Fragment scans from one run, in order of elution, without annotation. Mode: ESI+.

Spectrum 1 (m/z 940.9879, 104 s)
940.9550 100%

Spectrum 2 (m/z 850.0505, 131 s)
807.9972 100%; 850.0443 14%; 809.0188 14%; 809.9881 6%; 406.8902 4%; 664.0073 4%

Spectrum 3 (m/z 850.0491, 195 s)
808.0012 100%; 301.0739 21%; 808.9929 7%; 390.9812 6%; 809.9936 5%

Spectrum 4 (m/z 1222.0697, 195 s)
301.0739 100%; 302.0751 13%; 303.0746 9%; 393.0929 6%

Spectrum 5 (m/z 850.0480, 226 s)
808.0009 100%; 808.9997 22%; 543.9799 6%; 98.0017 4%; 521.2255 4%; 209.0793 4%; 743.6810 3%; 236.9628 3%; 289.9907 3%

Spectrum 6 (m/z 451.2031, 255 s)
248.0862 100%; 202.0440 41%; 174.0490 27%; 278.0890 7%; 249.0858 7%; 226.0986 7%; 205.0533 7%; 178.0033 5%; 317.1331 5%; 187.0324 5%; 311.0902 4%

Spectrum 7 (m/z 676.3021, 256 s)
248.0870 100%; 473.1844 18%; 474.1870 11%; 249.1029 6%; 269.0786 4%; 446.9610 3%

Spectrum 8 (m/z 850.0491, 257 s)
808.0031 100%; 850.0524 18%; 808.9994 17%; 159.0381 5%; 808.1652 5%; 140.0664 5%; 138.0484 5%; 436.1750 4%; 445.3330 4%; 498.9774 4%

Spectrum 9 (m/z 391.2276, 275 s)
177.0882 100%; 207.0998 14%; 178.0926 11%; 253.1439 7%; 149.0236 6%; 107.0617 4%; 209.1232 4%; 179.0098 3%; 263.0700 3%

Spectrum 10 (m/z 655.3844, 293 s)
339.1895 100%; 340.1913 14%; 226.1066 12%; 341.1950 4%; 227.1110 3%; 431.1172 3%; 285.0124 3%; 473.0651 2%; 137.0500 2%

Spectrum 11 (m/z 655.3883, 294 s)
339.1888 100%; 226.1033 19%; 340.1913 17%; 361.1717 5%; 379.1796 3%; 112.0508 3%; 294.9986 3%; 279.1495 2%; 248.9791 2%; 341.1916 2%; 154.0837 2%

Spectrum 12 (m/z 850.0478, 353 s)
808.0085 100%; 809.0071 15%; 850.0462 15%; 156.0811 7%; 84.0832 7%; 169.1376 6%; 351.1404 6%; 272.9551 6%; 183.0613 6%; 273.1413 6%; 196.8608 5%; 238.0040 5%; 137.0771 5%; 279.1309 5%

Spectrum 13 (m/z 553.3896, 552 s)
553.3907 100%; 551.6318 27%; 550.6273 21%; 471.3135 19%; 165.0541 13%; 472.3159 12%; 179.1071 11%; 123.0385 10%; 413.2187 8%; 137.0549 8%; 251.1277 7%; 251.0963 7%; 203.1072 6%; 295.1567 6%

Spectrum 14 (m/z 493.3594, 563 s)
493.3616 100%; 451.3083 16%; 452.3233 12%; 409.2573 11%; 121.0614 10%; 193.0841 9%; 321.1654 8%; 291.1484 7%; 328.0595 6%; 186.0544 6%; 143.1056 6%; 110.0688 6%; 231.1432 6%; 281.1788 5%

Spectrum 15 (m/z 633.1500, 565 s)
633.1516 100%; 223.0591 20%; 357.0622 17%; 179.1012 10%; 355.0671 10%; 300.0678 8%; 359.0311 8%; 299.0550 8%; 225.0456 8%; 631.4090 7%; 263.1240 6%; 364.1884 6%; 363.0278 6%; 391.2358 6%

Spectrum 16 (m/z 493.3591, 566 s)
493.3635 100%; 451.3080 16%; 409.2691 6%; 453.3093 6%; 123.0396 5%; 335.2238 4%; 140.0354 4%; 238.1156 4%; 452.3119 4%; 164.0831 4%; 115.0779 4%; 273.1082 3%; 293.1363 3%; 201.1375 3%

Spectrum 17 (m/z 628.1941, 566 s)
223.0637 100%; 355.0674 95%; 299.0616 63%; 225.0427 59%; 356.0759 47%; 359.0297 45%; 285.0110 38%; 357.0687 21%; 181.0783 16%; 281.0540 15%; 123.0418 13%; 224.0636 13%; 239.1175 12%; 167.0592 12%

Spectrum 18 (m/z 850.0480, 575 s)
808.0049 100%; 809.0023 14%; 850.0534 14%; 184.0775 10%; 445.1221 7%; 477.2142 7%; 359.0245 7%; 367.1884 7%; 371.0916 7%; 191.0582 6%; 543.1415 6%; 198.0918 6%; 157.0759 6%; 270.0980 6%

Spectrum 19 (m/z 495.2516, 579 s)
123.0422 100%; 137.0574 56%; 237.1085 53%; 193.0816 46%; 251.1225 41%; 195.0997 40%; 209.0785 39%; 181.0856 33%; 164.0809 33%; 221.1154 31%; 253.1047 31%; 179.0699 29%; 265.1079 27%; 309.1680 26%

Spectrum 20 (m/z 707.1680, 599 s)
707.1676 100%; 357.0703 36%; 355.0667 23%; 356.0710 18%; 285.0065 17%; 223.0643 15%; 361.0237 13%; 224.0629 13%; 301.0553 12%; 225.0597 10%; 358.0702 9%; 431.0927 9%; 360.0251 8%; 395.2118 8%

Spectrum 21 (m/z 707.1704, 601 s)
707.1711 100%; 357.0721 33%; 356.0798 27%; 299.0594 25%; 355.0685 20%; 223.0634 19%; 359.0285 15%; 361.0270 14%; 358.0677 13%; 137.0562 11%; 373.0861 10%; 300.0663 10%; 193.0830 10%; 301.0631 9%

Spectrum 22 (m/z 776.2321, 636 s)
355.0695 100%; 299.0614 92%; 223.0652 57%; 371.1032 43%; 359.0271 33%; 356.0738 31%; 357.0666 28%; 285.0100 25%; 429.0866 20%; 224.0658 17%; 372.1067 16%; 373.0980 15%; 297.0851 15%; 167.0559 14%

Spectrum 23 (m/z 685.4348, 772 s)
685.4358 100%; 255.1165 9%; 197.0784 8%; 239.1328 8%; 381.2008 7%; 237.1079 7%; 248.1714 6%; 325.1642 6%; 387.3280 6%; 485.2315 6%; 103.0142 6%; 218.9250 6%; 256.1268 6%; 333.1983 6%

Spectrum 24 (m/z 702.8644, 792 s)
226.9516 100%; 158.9615 19%; 362.9230 19%; 430.9140 8%; 363.9400 5%; 90.9666 4%; 289.9271 4%; 155.0089 4%; 264.9221 3%; 451.0645 3%; 177.0109 3%; 363.0038 3%; 188.9960 3%; 435.3513 3%

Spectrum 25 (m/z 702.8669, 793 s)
226.9523 100%; 362.9250 20%; 430.9091 11%; 158.9649 10%; 90.9766 9%; 227.9554 8%; 184.0776 6%; 294.9270 3%; 363.9309 3%; 89.0600 3%; 477.0518 3%; 571.2954 3%; 634.8393 3%; 185.0798 3%

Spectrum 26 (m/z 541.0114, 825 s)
480.4797 100%; 424.4767 24%; 480.9875 19%; 489.4875 17%; 498.5054 16%; 451.4976 12%; 186.9885 9%; 369.9651 6%; 507.5104 6%; 470.8719 6%; 369.0318 6%; 377.4671 5%; 168.9489 5%; 150.9634 5%

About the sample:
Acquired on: maXis
Study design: Newly discovered amino acid conjugated bile acids produced by the microbiome are characterised.
Sample: material: muricholic acid leucine conjugate standard; dilution: 1 in 50; run type: standard
Project: Novel Conjugate Bile Acids
